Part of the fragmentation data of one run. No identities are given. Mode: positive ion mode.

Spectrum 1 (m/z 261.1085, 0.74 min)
<masses>117.955 119.048 123.038 164.995 186.989 190.982 197.776 198.109 204.003 219.049 231.049 236.991 261.109</masses>
<heights>5 9 6 8 11 9 5 7 6 10 8 7 100</heights>

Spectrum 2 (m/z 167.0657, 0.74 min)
<masses>81.026 84.953 120.078 120.975 125.054 145.012 152.010 153.053 162.013 167.065</masses>
<heights>6 5 14 7 7 8 8 10 8 100</heights>

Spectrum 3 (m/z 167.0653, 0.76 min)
<masses>84.955 102.966 125.984 126.023 137.008 139.037 141.050 143.993 144.961 149.099 151.035 152.045 162.003 163.004 163.027 167.066</masses>
<heights>15 4 3 4 4 3 4 10 4 6 4 9 15 3 5 100</heights>

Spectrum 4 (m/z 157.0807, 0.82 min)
<masses>99.040 106.969 106.988 114.955 124.996 128.948 133.979 134.982 135.029 140.041 141.088 142.011 142.978 143.038 146.019 146.969 157.081</masses>
<heights>5 4 6 5 5 5 6 5 9 6 4 4 7 6 5 6 100</heights>

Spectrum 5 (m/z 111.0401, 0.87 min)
<masses>86.999 94.061 99.010 106.958 111.040</masses>
<heights>12 7 11 10 100</heights>

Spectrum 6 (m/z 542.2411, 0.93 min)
<masses>149.061 153.082 205.039 228.120 229.115 233.074 287.047 301.030 305.026 306.977 318.904 337.104 338.110 339.108 384.952 387.955 390.924 431.035 451.340 469.053 514.981 523.002</masses>
<heights>4 4 5 15 6 5 4 4 5 5 4 100 29 5 3 3 4 3 3 5 3 5</heights>

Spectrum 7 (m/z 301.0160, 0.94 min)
<masses>89.054 142.972 167.027 169.062 170.064 185.081 186.086 204.923 208.952 213.964 221.005 221.057 222.063 223.028 223.057 229.213 241.029 252.918 285.061 298.917 299.102 301.020</masses>
<heights>6 6 5 4 5 9 11 4 4 5 5 100 10 4 18 5 6 5 5 5 7 12</heights>

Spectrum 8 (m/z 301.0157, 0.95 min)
<masses>105.023 130.963 137.090 142.999 149.094 151.034 183.059 185.087 186.087 204.030 205.039 219.041 220.054 221.058 222.061 223.057 235.114 237.067 239.082 244.049 255.084 301.012</masses>
<heights>3 2 2 3 4 3 4 12 16 8 2 3 3 100 12 28 3 3 7 3 4 18</heights>

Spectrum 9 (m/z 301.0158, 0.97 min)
<masses>149.016 154.995 157.077 163.038 185.080 186.089 187.095 204.033 205.035 211.096 220.051 221.027 221.059 221.111 222.062 223.055 265.218 301.019</masses>
<heights>2 2 7 3 11 23 6 4 4 3 2 3 100 3 17 19 2 20</heights>

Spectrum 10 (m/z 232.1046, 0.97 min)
<masses>108.954 129.948 131.032 158.993 167.069 167.106 186.928 186.996 188.119 197.061 205.042 207.955 208.972 209.064 219.051 221.065 232.107</masses>
<heights>44 80 54 46 51 46 44 54 83 44 46 51 39 54 46 80 100</heights>

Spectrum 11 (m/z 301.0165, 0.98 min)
<masses>157.079 169.055 185.085 186.087 205.038 209.063 221.057 222.060 223.053 224.060 265.009 301.016</masses>
<heights>6 3 4 16 2 3 100 16 10 3 2 8</heights>

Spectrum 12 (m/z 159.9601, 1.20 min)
<masses>90.943 95.041 97.026 97.964 99.023 99.943 105.029 106.939 113.959 117.931 128.030 128.941 130.962 131.971 135.940 141.051 141.084 141.956 146.957 150.954 153.956 155.021</masses>
<heights>52 13 13 22 13 18 32 17 74 21 20 16 27 58 22 19 32 100 26 22 36 15</heights>

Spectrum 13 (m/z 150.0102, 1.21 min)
<masses>105.027 106.033 126.997 138.022 150.011</masses>
<heights>100 13 13 19 24</heights>

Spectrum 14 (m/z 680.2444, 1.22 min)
<masses>337.103 338.107 339.113 364.769 365.138 365.203 366.140 367.140 368.296 404.034 407.017 475.107 484.924 522.038 528.763 529.100 551.022 557.053 559.082 573.021 589.115 595.895</masses>
<heights>40 8 3 2 100 3 27 2 2 2 3 3 3 3 2 2 2 2 2 2 2 2</heights>

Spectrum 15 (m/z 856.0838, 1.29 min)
<masses>233.078 234.084 235.058 236.060 316.984 337.103 378.927 429.669 493.006 509.851 544.919 564.012 575.398 597.035 607.392 618.837 622.049 630.897 644.010 645.057 657.233 741.927</masses>
<heights>70 7 100 18 9 7 7 11 6 8 7 8 8 6 10 7 10 10 58 11 7 7</heights>

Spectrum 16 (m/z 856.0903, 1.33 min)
<masses>129.052 233.078 235.055 236.059 337.101 383.045 421.989 483.312 522.924 544.380 546.968 561.958 594.013 622.017 626.823 644.014 646.017 660.346 689.847 705.021 747.207 787.985</masses>
<heights>11 85 100 13 10 9 10 10 9 9 11 16 9 8 8 36 7 10 8 9 11 9</heights>

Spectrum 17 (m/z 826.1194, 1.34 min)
<masses>166.088 188.068 203.051 205.044 205.096 267.954 350.938 477.970 514.073 538.809 541.943 553.304 554.483 582.044 621.967 622.031 623.023 633.500 644.013 671.016 751.538 765.974</masses>
<heights>4 17 4 3 18 6 7 6 5 6 4 4 4 6 8 100 14 5 8 4 4 4</heights>

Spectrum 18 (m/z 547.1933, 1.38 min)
<masses>189.071 205.097 206.112 230.961 233.076 235.125 337.105 338.109 339.103 373.990 400.119 410.923 462.967 470.979 476.969 487.548 503.016 513.837 544.153</masses>
<heights>2 3 2 3 16 3 100 18 4 3 2 2 2 2 2 4 3 2 3</heights>

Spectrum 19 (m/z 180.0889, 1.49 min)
<masses>85.064 105.024 105.925 107.080 125.092 143.087 144.108 159.037 163.076 164.987 167.077 171.084 172.095 180.089</masses>
<heights>4 5 4 4 12 5 5 7 6 8 8 100 6 46</heights>

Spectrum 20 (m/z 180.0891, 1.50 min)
<masses>83.078 105.027 107.074 115.998 125.090 127.046 133.005 143.102 153.070 158.010 159.038 161.057 162.089 164.192 171.084 172.087 172.996 180.089</masses>
<heights>3 4 3 2 2 8 3 7 4 3 3 3 7 4 100 3 3 66</heights>

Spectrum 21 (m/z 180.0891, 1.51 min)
<masses>107.081 109.035 111.034 118.027 119.047 123.010 125.092 128.043 133.068 143.104 144.073 145.065 146.057 148.035 151.008 151.069 153.062 162.056 162.078 163.029 171.083 180.088</masses>
<heights>6 4 4 4 4 4 13 5 5 7 6 5 6 4 5 11 4 9 4 7 100 86</heights>

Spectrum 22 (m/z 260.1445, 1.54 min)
<masses>97.094 100.968 125.096 132.097 143.105 151.976 159.060 170.027 171.083 176.981 177.990 179.969 180.090 180.998 193.081 198.011 217.068 220.000 236.000 237.031 243.031 244.036</masses>
<heights>23 28 20 26 70 20 26 17 64 25 21 18 100 33 22 19 47 26 25 24 90 21</heights>

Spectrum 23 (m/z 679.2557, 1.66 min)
<masses>149.054 337.104 338.109 339.111 342.918 358.242 363.016 365.082 365.133 365.220 365.446 366.094 366.141 403.110 466.432 497.979 520.944 529.398 562.759 581.992 617.054 617.838</masses>
<heights>3 64 27 5 3 4 3 3 100 3 5 3 25 4 3 4 3 4 3 3 3 3</heights>

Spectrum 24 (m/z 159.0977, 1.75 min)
<masses>84.954 97.050 106.990 123.083 123.961 128.944 132.021 135.931 140.949 141.087 145.029 148.965 159.096</masses>
<heights>8 7 15 9 6 7 7 7 6 100 6 10 11</heights>

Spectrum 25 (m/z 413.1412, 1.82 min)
<masses>106.040 141.087 149.057 199.060 250.971 251.093 265.982 301.017 315.048 334.047 334.097 339.000 339.030 339.089 341.044 348.121 351.075 356.039 360.230 365.056 411.154 413.142</masses>
<heights>3 3 14 3 3 4 3 4 3 4 9 5 3 3 4 3 3 4 3 3 4 100</heights>

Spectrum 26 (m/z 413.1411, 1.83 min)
<masses>130.994 149.058 159.990 168.117 180.990 181.080 207.128 233.071 251.089 273.031 281.030 283.026 284.131 295.047 303.090 315.035 337.109 379.215 384.144 386.020 392.038 413.142</masses>
<heights>5 13 5 5 4 5 4 5 4 4 4 13 7 7 10 4 5 4 5 4 5 100</heights>

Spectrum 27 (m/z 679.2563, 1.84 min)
<masses>219.051 241.108 274.102 291.086 294.013 310.260 336.137 337.103 338.104 342.087 365.066 365.136 366.139 369.197 410.139 413.134 462.104 495.850 510.547 527.005 531.563 571.049</masses>
<heights>3 3 4 3 3 4 3 58 15 4 4 100 23 3 4 3 3 4 3 3 3 3</heights>

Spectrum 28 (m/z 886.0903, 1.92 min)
<masses>189.002 265.067 266.072 293.032 425.014 443.993 468.968 526.826 527.007 534.025 535.481 601.343 604.395 605.065 622.025 642.958 644.010 645.025 690.829 692.385 714.022 864.204</masses>
<heights>5 100 35 6 5 5 5 6 4 7 6 7 7 6 8 7 30 7 5 5 6 5</heights>

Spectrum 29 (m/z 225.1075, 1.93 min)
<masses>111.073 118.916 123.076 141.954 149.092 159.079 159.970 167.138 189.139 199.061 204.968 206.084 207.067 225.105</masses>
<heights>8 11 8 6 6 8 11 7 11 9 6 6 9 100</heights>

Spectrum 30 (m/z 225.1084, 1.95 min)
<masses>105.028 115.029 135.096 159.015 165.070 168.121 172.939 179.978 184.997 190.968 190.996 191.125 196.124 198.121 202.979 206.085 207.052 215.034 217.274 219.047 225.110</masses>
<heights>6 10 6 9 6 7 8 9 9 6 10 11 8 8 11 10 6 9 8 11 100</heights>

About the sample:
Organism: Homo sapiens
MS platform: maXis
Sample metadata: clinical group: healthy; material: skin
Title: DrugMetabolism
